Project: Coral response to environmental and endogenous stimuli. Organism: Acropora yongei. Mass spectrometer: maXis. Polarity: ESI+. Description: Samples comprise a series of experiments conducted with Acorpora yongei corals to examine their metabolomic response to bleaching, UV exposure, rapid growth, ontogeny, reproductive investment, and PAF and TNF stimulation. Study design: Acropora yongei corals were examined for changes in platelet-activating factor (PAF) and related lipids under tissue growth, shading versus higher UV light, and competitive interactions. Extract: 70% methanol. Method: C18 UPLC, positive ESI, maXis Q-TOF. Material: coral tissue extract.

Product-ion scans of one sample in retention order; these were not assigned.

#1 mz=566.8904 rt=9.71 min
148.9436 0.096
158.9638 0.739
159.9680 0.115
174.9606 0.096
176.9723 0.136
184.8901 0.109
190.9244 0.101
204.1101 0.093
206.8916 0.136
208.8887 0.139
218.9240 0.125
219.0948 0.149
226.9491 1.000
231.0211 0.096
262.8305 0.149
276.9765 0.133
294.9384 0.128
294.9760 0.120
319.0636 0.136
337.2021 0.107
338.9036 0.117
395.2274 0.120
442.3035 0.133
451.2591 0.099
464.1895 0.109
467.3291 0.104
468.3924 0.149
484.2101 0.157
524.3383 0.171
527.2719 0.179
528.4020 0.107
563.5807 0.125
564.3653 0.133
564.6395 0.187
565.3538 0.099
566.8975 0.139

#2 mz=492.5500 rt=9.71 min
95.0881 0.107
97.1004 0.096
107.9696 0.096
125.1332 0.088
184.8956 0.063
200.9511 0.164
206.0538 0.094
218.1179 0.071
218.1620 0.101
221.1173 0.084
237.0920 0.111
242.2866 0.096
249.1527 0.092
266.1869 0.069
268.2983 0.063
269.9569 0.048
270.3069 0.055
294.8633 0.057
309.8110 0.094
355.2042 0.096
376.8433 0.063
379.3625 0.076
382.8007 0.092
424.2802 0.063
425.2400 0.092
426.7968 0.099
427.2985 0.069
428.8796 0.096
431.2238 0.057
440.8063 0.073
453.2228 0.073
471.3258 0.076
490.3746 0.115
490.4573 0.088
490.7659 0.055
492.5491 1.000

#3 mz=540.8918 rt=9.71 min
135.0046 0.140
173.0774 0.151
181.0782 0.151
200.9520 1.000
216.9204 0.151
218.9152 0.086
226.9475 0.099
228.9537 0.124
229.0742 0.140
233.9219 0.102
261.1265 0.113
263.1920 0.124
269.8588 0.054
270.9518 0.099
270.9780 0.151
272.9472 0.113
282.2744 0.132
293.1298 0.134
320.8649 0.086
323.9129 0.094
336.9245 0.645
357.8722 0.078
404.9242 0.239
406.0100 0.118
476.3292 0.089
497.2149 0.073
514.9025 0.121
538.5419 0.078
539.1378 0.073
539.2349 0.097

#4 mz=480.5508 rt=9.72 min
107.9655 0.101
123.0781 0.068
135.0023 0.081
181.0755 0.066
184.8820 0.063
193.0863 0.075
206.8945 0.072
216.9204 0.063
228.2646 0.056
243.2820 0.083
252.8764 0.080
270.3101 0.051
295.1846 0.063
300.1150 0.095
302.1560 0.060
309.1983 0.086
335.1697 0.072
362.9651 0.081
411.2397 0.092
412.3099 0.060
415.2692 0.051
416.2106 0.089
421.2195 0.062
438.7405 0.041
441.2828 0.068
478.5280 0.081
480.5521 1.000

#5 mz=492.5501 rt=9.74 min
132.9902 0.041
135.0025 0.046
158.9628 0.043
184.8833 0.049
193.0838 0.042
200.9608 0.045
212.2330 0.042
218.9242 0.034
221.9207 0.039
222.9115 0.038
226.8719 0.039
233.9221 0.049
242.8448 0.040
243.2854 0.056
260.2368 0.043
265.1353 0.040
270.3184 0.055
271.3191 0.035
272.8587 0.046
279.1338 0.035
293.1369 0.058
309.8148 0.056
343.2077 0.054
353.1409 0.038
361.2462 0.039
371.7997 0.034
403.2922 0.035
429.3294 0.035
433.2251 0.043
446.3016 0.035
455.3356 0.042
456.2576 0.043
478.4647 0.043
490.1604 0.036
490.5338 0.039
492.5482 1.000

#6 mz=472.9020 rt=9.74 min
127.1360 0.128
132.9868 0.052
134.9995 0.233
139.1146 0.099
177.1340 0.134
181.0811 0.131
184.8876 0.126
196.8016 0.055
200.2280 0.079
200.9501 1.000
208.8947 0.076
222.1545 0.139
226.9466 0.141
250.1057 0.131
253.8809 0.131
270.9750 0.099
279.2269 0.120
297.1336 0.141
314.0749 0.107
318.2007 0.084
336.9299 0.149
337.8533 0.097
361.3294 0.105
386.1765 0.115
406.2470 0.154
413.3091 0.097
413.3536 0.084
426.3368 0.123
428.2827 0.165
429.2593 0.084
437.3373 0.065
440.3348 0.257
441.3418 0.110
470.5359 0.097
471.3394 0.322
471.3902 0.094

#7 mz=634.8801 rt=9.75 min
90.9768 0.085
158.9633 0.133
200.9534 0.143
226.8779 0.113
226.9503 1.000
227.9590 0.090
243.9377 0.098
250.8805 0.115
252.8702 0.115
263.1664 0.090
265.1395 0.135
280.8988 0.083
288.1968 0.133
288.9271 0.088
294.9403 0.163
295.2293 0.125
320.8581 0.113
335.1008 0.135
343.8938 0.125
349.2845 0.168
360.3277 0.118
362.9274 0.120
363.3030 0.123
367.8730 0.100
442.1490 0.113
460.9716 0.148
467.2608 0.135
473.3807 0.135
542.8646 0.128
556.8831 0.083
571.2372 0.118
598.4225 0.160
603.4866 0.108
609.1907 0.090
614.4727 0.123
632.5056 0.135

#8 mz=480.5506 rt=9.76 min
115.0746 0.040
120.9897 0.043
129.9860 0.057
138.0908 0.049
149.0556 0.049
158.9655 0.056
161.0928 0.043
176.0973 0.032
185.9853 0.040
193.0480 0.045
200.9563 0.074
208.2022 0.052
211.0721 0.058
215.1277 0.046
216.9178 0.056
217.9478 0.054
218.9332 0.040
226.2127 0.049
226.9500 0.037
228.2680 0.054
242.2809 0.114
243.2917 0.065
256.3031 0.079
270.3138 0.056
323.1438 0.047
343.2190 0.047
346.2711 0.032
348.8646 0.041
361.1443 0.052
392.2466 0.034
440.7904 0.039
441.3002 0.042
442.2833 0.031
478.3344 0.039
478.5347 0.036
480.5493 1.000

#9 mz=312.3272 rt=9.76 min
98.0964 0.148
107.9677 0.164
109.1018 0.099
113.1168 0.194
117.9639 0.164
150.0949 0.253
175.0347 0.102
184.0957 0.122
216.0628 0.158
285.1241 0.253
310.2320 0.132
312.3253 1.000

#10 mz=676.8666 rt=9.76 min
158.9684 0.171
167.9257 0.117
200.9524 1.000
213.1242 0.094
216.9239 0.122
226.9481 0.226
233.1802 0.125
265.9699 0.104
268.9352 0.130
269.9606 0.101
277.1326 0.114
284.1638 0.143
294.9424 0.169
301.0022 0.104
307.1480 0.138
315.8764 0.156
327.7896 0.138
336.9210 0.364
355.2348 0.135
368.1902 0.153
383.9586 0.125
393.3116 0.138
396.9391 0.132
404.9144 0.096
405.9120 0.114
406.8773 0.107
413.2770 0.114
466.5478 0.320
471.0458 0.127
472.9179 0.117
497.3533 0.122
510.2670 0.094
540.7711 0.104
614.4139 0.096
628.8177 0.101
673.6090 0.109

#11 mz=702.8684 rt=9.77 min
158.9638 0.251
175.9495 0.147
191.0265 0.173
200.9553 0.192
216.9225 0.218
226.9507 1.000
236.9025 0.163
242.9411 0.186
243.9461 0.137
276.9372 0.147
294.9495 0.163
296.8080 0.130
296.9520 0.130
301.8936 0.150
311.1510 0.156
350.1705 0.202
362.9200 0.156
362.9460 0.186
379.2662 0.137
394.9156 0.150
403.2921 0.202
419.9713 0.137
430.9642 0.143
431.3485 0.150
462.3998 0.169
478.8482 0.137
480.0117 0.143
493.5482 0.153
498.9391 0.189
563.4069 0.153
613.2601 0.153
620.3378 0.238
640.8267 0.163
645.4446 0.127
645.5053 0.166
669.4420 0.182

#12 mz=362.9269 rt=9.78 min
90.9779 0.221
111.0453 0.079
123.0844 0.181
129.0546 0.077
134.1248 0.081
139.1118 0.128
158.9631 1.000
159.9651 0.081
167.1136 0.098
179.1405 0.213
184.9492 0.075
189.1626 0.074
193.1550 0.083
217.0430 0.081
226.9520 0.341
227.9521 0.079
228.0927 0.102
230.0083 0.083
230.0595 0.079
232.0471 0.083
235.0916 0.079
263.2043 0.083
268.1706 0.074
303.1143 0.085
305.2072 0.077
305.9064 0.089
307.2256 0.091
308.2196 0.075
309.2255 0.132
314.1302 0.081
331.2546 0.106
346.2290 0.074
347.1813 0.092
355.1959 0.092
360.1791 0.089
361.2405 0.658

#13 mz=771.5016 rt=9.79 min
134.9974 0.142
137.0515 0.132
158.9595 0.135
184.0733 0.271
200.9531 0.150
216.9228 0.104
226.9502 0.409
242.9370 0.107
243.9337 0.160
261.1130 0.132
268.9468 0.129
280.8878 0.107
294.9373 0.241
300.9043 0.132
301.1322 0.140
318.1783 0.124
331.2274 0.104
332.8048 0.104
336.9310 0.152
362.9265 0.368
363.9280 0.127
368.8916 0.165
430.8258 0.147
430.9117 0.277
455.7971 0.124
469.2649 0.259
474.9435 0.137
493.8734 0.145
498.9148 0.124
540.8754 0.117
548.8188 0.119
705.5031 0.112
726.8431 0.117
756.6465 0.117
769.5160 0.122
771.4944 1.000

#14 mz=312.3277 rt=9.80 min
95.0858 0.190
98.0959 0.145
116.9711 0.145
268.3040 0.081
294.1349 0.130
312.3269 1.000

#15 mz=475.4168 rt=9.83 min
109.1016 1.000
115.0701 0.505
125.1021 0.505
135.1182 0.430
137.1310 0.411
141.0931 0.449
146.1010 0.458
147.1083 0.430
149.1044 0.570
150.1337 0.393
151.1180 0.393
158.9643 0.551
161.1355 0.570
164.9318 0.467
175.1476 0.720
181.1583 0.542
184.8865 0.580
187.1457 0.925
196.9940 0.495
200.9551 0.458
203.1757 0.505
207.1636 0.580
240.1847 0.477
247.2464 0.383
253.0409 0.402
271.1156 0.495
291.2383 0.561
389.2011 0.411
390.2501 0.393
407.2608 0.421
417.2099 0.430
419.2774 0.477
431.4469 0.393
457.3990 0.430
465.2920 0.589
473.3414 0.776

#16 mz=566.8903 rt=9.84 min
90.9710 0.110
107.9654 0.129
129.0029 0.075
158.9638 0.514
159.0355 0.071
184.0738 0.089
197.1225 0.100
200.1996 0.083
226.9520 1.000
228.9597 0.100
243.9405 0.133
244.0493 0.087
258.9122 0.108
259.9219 0.119
265.0743 0.119
276.9069 0.133
294.8632 0.125
294.9281 0.100
297.0749 0.077
302.9902 0.069
319.1915 0.116
345.1714 0.102
355.2454 0.106
385.2029 0.112
435.3206 0.100
437.8946 0.089
474.7060 0.096
476.3030 0.123
478.2900 0.094
492.1688 0.069
497.3929 0.347
498.3826 0.102
498.4137 0.200
505.4180 0.077
563.3727 0.108
565.3206 0.110

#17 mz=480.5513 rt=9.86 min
106.9489 0.016
123.0786 0.012
128.9447 0.012
155.0063 0.019
158.9609 0.016
188.9230 0.015
214.2505 0.032
220.0659 0.012
228.2663 0.024
230.9252 0.012
242.2809 0.033
243.2826 0.011
249.0941 0.011
256.3007 0.029
261.1083 0.016
261.1437 0.017
270.3243 0.016
277.1002 0.015
279.1180 0.012
279.2078 0.016
284.3323 0.015
300.8062 0.012
320.1928 0.018
333.2101 0.014
335.1820 0.017
356.3167 0.020
377.2313 0.012
421.2171 0.014
441.3023 0.020
441.3390 0.019
465.3499 0.011
471.4530 0.013
474.9206 0.014
478.2486 0.015
478.5305 0.014
480.5495 1.000

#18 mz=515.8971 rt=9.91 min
90.9732 0.310
107.9637 0.268
123.0409 0.373
129.9953 0.324
135.0051 0.366
135.0536 0.268
158.9655 1.000
162.9448 0.239
173.8285 0.232
175.9502 0.296
184.8921 0.394
226.9560 0.303
226.9663 0.472
243.9463 0.380
252.8645 0.246
292.2455 0.380
294.9530 0.296
304.2222 0.268
310.8461 0.310
336.8050 0.253
373.1871 0.239
377.1458 0.275
381.1566 0.282
381.2964 0.317
392.7637 0.416
402.1548 0.416
445.3150 0.275
447.2742 0.338
457.3815 0.394
459.4310 0.296
473.2951 0.260
485.3158 0.275
499.3474 0.401
513.3636 0.338
513.4149 0.366
514.3397 0.338

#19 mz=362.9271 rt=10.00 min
90.9743 0.316
122.9766 0.079
124.0825 0.116
129.9269 0.148
133.0946 0.123
149.1332 0.081
158.9637 1.000
159.9656 0.167
160.9664 0.102
176.9777 0.179
179.1438 0.095
202.9998 0.123
226.9533 0.211
227.9582 0.084
232.0554 0.128
256.1085 0.049
294.1770 0.132
295.2326 0.109
296.8625 0.058
301.2125 0.086
303.2365 0.104
305.1733 0.086
307.2357 0.160
329.1996 0.097
329.9511 0.084
330.3127 0.102
331.2649 0.109
332.2724 0.063
345.1792 0.121
357.9515 0.077
360.1991 0.153
360.3132 0.102
361.1326 0.139
361.1730 0.100
361.2376 0.452
361.3104 0.065

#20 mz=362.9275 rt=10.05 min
90.9756 0.195
95.0900 0.215
104.9666 0.155
114.0243 0.135
123.0803 0.121
123.1488 0.067
130.0698 0.246
135.1110 0.104
158.9637 1.000
162.1425 0.118
177.1497 0.182
179.1408 0.364
182.8931 0.101
193.1610 0.195
226.9487 0.246
230.0692 0.114
232.0628 0.104
240.0706 0.131
243.0493 0.118
262.1921 0.188
265.1522 0.114
289.2526 0.182
292.1527 0.084
349.1577 0.188
361.2005 0.155
361.2466 0.185

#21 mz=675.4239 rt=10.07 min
137.0610 0.121
156.9840 0.099
158.9694 0.218
200.9514 0.546
201.9491 0.065
226.9515 0.204
242.9249 0.077
264.9672 0.069
268.9439 0.099
282.2339 0.081
282.2874 0.095
282.9432 0.109
290.2506 0.113
294.9347 0.099
336.9279 0.287
337.8489 0.067
362.9352 0.107
366.3775 0.093
377.1365 0.125
400.7376 0.101
404.9236 0.121
407.8281 0.079
409.8683 0.089
414.9890 0.099
426.8621 0.069
453.1969 0.079
458.8577 0.109
495.5694 0.146
514.9922 0.089
531.8701 0.077
547.4730 0.109
587.5322 0.107
616.4462 0.075
639.3798 0.109
673.5146 0.081
675.4200 1.000

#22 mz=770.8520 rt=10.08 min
90.9766 0.219
158.9624 0.351
184.0705 0.257
216.9256 0.201
226.9490 1.000
258.9056 0.233
270.9777 0.170
294.9346 0.493
305.1797 0.236
310.1996 0.243
336.9314 0.153
349.1945 0.184
362.9216 0.483
363.9305 0.160
364.9238 0.188
393.3144 0.240
399.1854 0.163
413.2776 0.160
425.2477 0.153
428.8380 0.174
430.8379 0.330
430.9125 0.399
473.8518 0.212
482.1797 0.240
496.8345 0.163
505.3326 0.160
509.4073 0.156
536.1839 0.201
566.8779 0.174
598.8547 0.177
634.8990 0.170
651.7173 0.167
683.0509 0.201
686.4406 0.198
709.5324 0.177
755.5913 0.191

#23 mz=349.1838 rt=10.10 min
95.0531 0.134
120.9829 0.092
123.0427 0.150
123.0758 0.147
161.1304 0.116
179.1430 0.432
180.1474 0.089
198.8923 0.089
218.0385 0.134
271.2794 0.168
285.0966 0.116
292.1186 0.132
293.2114 0.087
303.1495 0.137
347.2450 0.116
347.3118 0.121
349.1795 1.000

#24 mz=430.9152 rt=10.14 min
90.9767 0.161
91.0525 0.187
123.0800 0.247
123.1177 0.211
129.0684 0.237
135.0831 0.164
137.1030 0.224
144.0753 0.164
144.0920 0.161
149.0927 0.177
158.9650 0.946
163.1042 0.331
164.1148 0.191
165.0916 1.000
177.0896 0.351
186.1124 0.191
193.1166 0.174
201.1297 0.171
201.1636 0.167
202.1329 0.167
203.1046 0.211
205.1190 0.161
207.1262 0.171
217.1224 0.167
226.9514 0.371
228.8752 0.207
230.9301 0.174
247.1599 0.234
311.2941 0.184
322.3125 0.167
323.3111 0.217
333.3319 0.201
347.3487 0.171
361.1925 0.174
415.3418 0.174
429.2914 0.164

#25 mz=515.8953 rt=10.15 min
96.0901 0.095
107.9633 0.154
136.1097 0.121
158.9628 1.000
160.1851 0.056
165.0569 0.164
175.9557 0.213
176.9906 0.200
182.8983 0.157
184.8954 0.177
185.9061 0.066
200.9463 0.089
226.9494 0.354
227.9518 0.167
236.9263 0.177
241.0396 0.167
243.1113 0.171
243.9496 0.154
246.1022 0.157
247.0866 0.151
294.9432 0.154
318.7896 0.148
336.9314 0.148
348.9082 0.151
350.9595 0.108
384.0941 0.121
400.7615 0.115
431.3101 0.059
451.2459 0.131
459.2414 0.167
467.3760 0.066
485.3374 0.167
486.3358 0.144
513.4094 0.134

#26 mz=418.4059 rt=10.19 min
91.0507 0.168
93.0670 0.178
94.0642 0.165
94.8553 0.100
107.0636 0.194
119.9977 0.152
131.0840 0.181
135.1017 0.139
148.1116 0.146
150.1238 0.175
158.9601 0.168
182.9710 0.074
194.1607 0.269
194.2384 0.071
199.0130 0.094
209.0728 0.162
216.9203 0.168
222.2253 0.100
226.9456 0.139
264.2616 0.207
276.2647 0.191
291.3470 0.168
292.3022 0.120
304.2899 0.058
305.2042 0.123
305.3016 0.136
308.3308 0.159
318.3174 0.104
332.3373 0.113
344.3141 0.087
349.1835 0.133
363.1128 0.110
374.3708 0.126
398.3709 0.133
416.1332 0.081
418.4009 1.000

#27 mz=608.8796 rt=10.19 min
135.0046 0.139
175.9570 0.090
184.8927 0.070
184.9766 0.099
197.0777 0.165
200.9520 1.000
201.9520 0.174
202.9512 0.079
213.0075 0.110
219.9793 0.090
226.9568 0.220
231.0875 0.119
238.9033 0.143
247.1900 0.117
253.8741 0.081
268.9310 0.093
283.2648 0.077
284.2705 0.099
285.1234 0.088
291.8839 0.104
298.3350 0.141
309.0266 0.097
312.2958 0.104
336.9240 0.104
358.8666 0.097
363.1735 0.081
378.3513 0.070
379.9052 0.081
395.9080 0.097
404.9158 0.115
471.3298 0.101
484.4244 0.115
494.5619 0.095
540.3350 0.093
606.2902 0.081
606.3687 0.079

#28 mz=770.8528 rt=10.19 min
90.9728 0.158
136.1098 0.178
151.0812 0.184
158.9614 0.135
184.0802 0.190
200.9549 0.218
226.9514 1.000
227.9519 0.126
244.8457 0.126
294.9366 0.371
295.0818 0.167
304.8949 0.129
305.0930 0.152
336.9279 0.164
343.8896 0.281
344.2107 0.118
362.9185 0.520
363.2911 0.141
363.9236 0.190
365.1902 0.187
371.2533 0.129
429.8485 0.118
430.8641 0.121
430.9168 0.305
430.9251 0.132
450.9249 0.141
467.5483 0.121
471.3282 0.181
494.5596 0.333
495.1577 0.132
496.8952 0.193
497.3389 0.155
565.4245 0.144
583.8913 0.121
586.8862 0.164
745.8586 0.164

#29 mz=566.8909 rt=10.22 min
90.9788 0.073
129.9839 0.086
140.1142 0.076
151.1356 0.079
158.9635 1.000
197.0728 0.075
197.9707 0.082
216.9227 0.067
226.9526 0.881
249.1095 0.083
253.1367 0.096
260.0511 0.075
269.0657 0.059
271.2377 0.056
282.2798 0.080
283.2691 0.079
294.9370 0.105
295.0863 0.086
297.1273 0.059
326.9151 0.065
369.0924 0.073
401.7079 0.080
404.7810 0.059
409.8055 0.108
414.3341 0.056
490.3442 0.057
505.0260 0.090
507.3722 0.077
510.2766 0.056
521.4319 0.053
524.8230 0.060
535.5549 0.066
547.0515 0.056
563.3887 0.070
564.1826 0.079
565.3365 0.065

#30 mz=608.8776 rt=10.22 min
122.0693 0.163
132.9847 0.132
142.9577 0.126
158.9677 0.407
177.0867 0.093
184.0690 0.101
200.9534 1.000
243.9381 0.110
262.2509 0.096
268.9352 0.115
270.9871 0.129
275.9184 0.115
294.0104 0.104
310.9233 0.160
321.8540 0.090
337.8636 0.149
351.1809 0.143
355.2578 0.112
372.8296 0.191
379.2822 0.126
385.2744 0.157
386.8698 0.149
390.7744 0.126
404.9187 0.216
411.8587 0.118
435.2721 0.163
440.3607 0.129
450.1408 0.157
465.1218 0.112
471.3271 0.090
475.3408 0.112
494.5646 0.118
514.8950 0.132
573.4665 0.152
606.3953 0.143
607.3317 0.110

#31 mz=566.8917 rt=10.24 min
133.9941 0.077
158.9639 0.726
165.0575 0.120
190.9359 0.150
200.9527 0.056
204.0281 0.071
213.0052 0.098
224.8802 0.071
226.9534 1.000
227.9136 0.041
227.9519 0.075
228.1630 0.049
228.9573 0.060
229.1290 0.079
231.1699 0.075
279.1541 0.094
283.7583 0.060
289.2083 0.070
294.9394 0.090
295.9757 0.088
298.9206 0.077
300.3226 0.086
312.3284 0.086
328.3378 0.070
333.2386 0.075
337.1591 0.086
337.9892 0.077
410.2889 0.079
424.8471 0.075
436.9052 0.105
498.4062 0.079
500.5143 0.075
507.5334 0.071
548.4672 0.058
565.2842 0.077
565.3836 0.102

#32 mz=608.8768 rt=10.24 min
73.0680 0.083
129.9929 0.073
135.0016 0.134
158.9633 0.174
167.0630 0.148
199.9834 0.071
200.9518 1.000
211.0376 0.105
212.7816 0.061
219.0983 0.071
226.9480 0.103
227.1061 0.087
249.9110 0.079
266.9642 0.089
266.9869 0.089
270.9824 0.083
280.8925 0.073
297.0552 0.059
304.9827 0.087
327.0805 0.112
335.8595 0.083
336.9280 0.120
337.0020 0.077
367.1678 0.061
369.2031 0.120
381.1952 0.097
404.9050 0.124
465.2375 0.073
474.4114 0.075
494.5514 0.075
495.5708 0.114
496.5729 0.079
605.4091 0.083
606.4048 0.087
606.5273 0.079
607.3363 0.079

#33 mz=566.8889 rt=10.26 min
107.9652 0.091
120.9827 0.083
140.9557 0.097
150.1260 0.101
158.9617 0.481
161.1755 0.074
184.8816 0.072
190.9239 0.142
210.1990 0.087
216.9228 0.078
226.9501 1.000
227.0193 0.101
229.8363 0.076
236.8953 0.083
240.2613 0.132
243.9399 0.105
275.1241 0.101
281.8960 0.093
294.8659 0.080
294.9400 0.120
300.3177 0.126
343.1733 0.078
362.9188 0.122
363.0135 0.066
379.1833 0.072
393.2152 0.082
393.2468 0.113
423.1649 0.072
436.4872 0.070
490.2931 0.068
496.3177 0.083
548.3340 0.113
564.3544 0.072
564.4348 0.068
565.3098 0.095
565.3708 0.103

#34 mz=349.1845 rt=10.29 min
179.1362 0.175
216.0445 0.141
256.2608 0.169
303.1318 0.125
309.1172 0.141
317.1924 0.106
347.3151 0.172
349.1822 1.000

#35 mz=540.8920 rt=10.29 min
135.0058 0.280
135.1062 0.252
158.9650 0.224
200.9501 1.000
200.9829 0.148
202.9882 0.184
203.9562 0.184
224.9479 0.188
226.9525 0.228
235.1284 0.128
252.8696 0.172
265.9625 0.156
268.9478 0.208
271.0529 0.104
274.2239 0.188
288.9872 0.092
301.2083 0.148
302.8477 0.180
317.0542 0.156
336.9129 0.120
359.2735 0.180
365.1783 0.080
371.4228 0.084
372.0827 0.128
386.1911 0.100
405.9171 0.144
409.2317 0.208
466.3351 0.200
466.5457 0.212
474.4236 0.124
538.5884 0.140
539.0306 0.160
539.3544 0.180

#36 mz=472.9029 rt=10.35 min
135.0049 0.140
158.9606 0.130
200.9517 1.000
216.9267 0.098
223.1198 0.082
226.9471 0.079
249.1501 0.127
255.1829 0.114
270.9714 0.124
273.8264 0.116
294.9425 0.116
302.9216 0.132
336.9281 0.122
404.0963 0.143
432.4199 0.090
434.1597 0.103
456.4282 0.087
470.4070 0.111
471.2470 0.106
471.3304 0.164
471.3417 0.095
471.3585 0.357

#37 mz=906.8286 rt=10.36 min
158.9629 0.132
200.9491 0.287
226.9488 0.613
243.9411 0.216
265.9473 0.174
283.1048 0.148
294.9326 0.135
301.8938 0.158
341.0620 0.135
358.8525 0.194
362.9297 0.264
394.8881 0.216
404.9169 0.135
407.2429 0.197
429.8372 0.148
430.9111 1.000
469.9236 0.129
478.8440 0.174
491.8565 0.139
498.8996 0.206
498.9526 0.181
514.9011 0.181
531.8810 0.132
557.1608 0.177
565.8188 0.194
582.8882 0.139
600.8599 0.145
626.8234 0.165
626.8632 0.226
668.8283 0.132
710.8393 0.132
724.8089 0.145
769.3925 0.139
828.8298 0.152
840.7205 0.142
845.8814 0.139

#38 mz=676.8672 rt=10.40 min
123.9429 0.110
132.9660 0.081
158.9613 0.096
200.9507 1.000
201.9521 0.094
203.0254 0.089
209.8967 0.091
216.9204 0.089
224.8976 0.137
226.9450 0.171
249.9135 0.075
265.9630 0.083
268.9369 0.091
270.8700 0.087
270.9846 0.091
294.9487 0.125
309.0513 0.064
328.8998 0.071
336.9222 0.208
338.9733 0.077
339.8532 0.089
362.9311 0.085
372.0796 0.079
404.9181 0.104
412.8436 0.091
421.9346 0.085
494.5515 0.071
495.5716 0.075
507.2497 0.079
514.9026 0.091
517.4617 0.131
529.4501 0.071
553.6468 0.064
570.3951 0.098
606.5210 0.071
673.6493 0.096

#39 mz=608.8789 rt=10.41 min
129.9813 0.068
132.9912 0.082
135.0032 0.064
158.9648 0.125
175.0002 0.082
197.9617 0.105
200.9508 1.000
200.9804 0.096
226.8687 0.080
226.9531 0.143
239.9720 0.100
241.1079 0.082
250.8834 0.075
263.1630 0.118
268.9344 0.100
270.9706 0.116
271.0567 0.066
298.9061 0.073
300.9913 0.080
326.9825 0.086
332.8456 0.064
336.9289 0.277
344.8759 0.079
359.2477 0.066
363.1776 0.071
378.9169 0.107
415.2165 0.109
439.2284 0.100
494.5692 0.071
507.7922 0.102
544.8691 0.118
551.3920 0.095
556.7605 0.100
605.3257 0.077
605.4285 0.091
606.3740 0.084

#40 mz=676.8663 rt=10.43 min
123.0383 0.094
158.9684 0.083
184.8847 0.131
187.9852 0.094
200.9530 1.000
201.9523 0.091
216.9262 0.083
226.9505 0.181
239.1249 0.122
252.8764 0.118
268.1582 0.089
270.9944 0.113
280.8951 0.098
294.9487 0.094
308.2191 0.102
318.8610 0.159
333.8920 0.137
336.9228 0.362
336.9902 0.098
349.1911 0.089
362.9196 0.091
371.2550 0.096
378.9401 0.094
385.7578 0.085
403.2517 0.089
404.9138 0.235
420.8887 0.085
447.8959 0.118
474.9243 0.129
496.8377 0.091
571.3840 0.087
588.5317 0.083
611.4664 0.102
633.1708 0.096
657.4001 0.083
674.5792 0.109
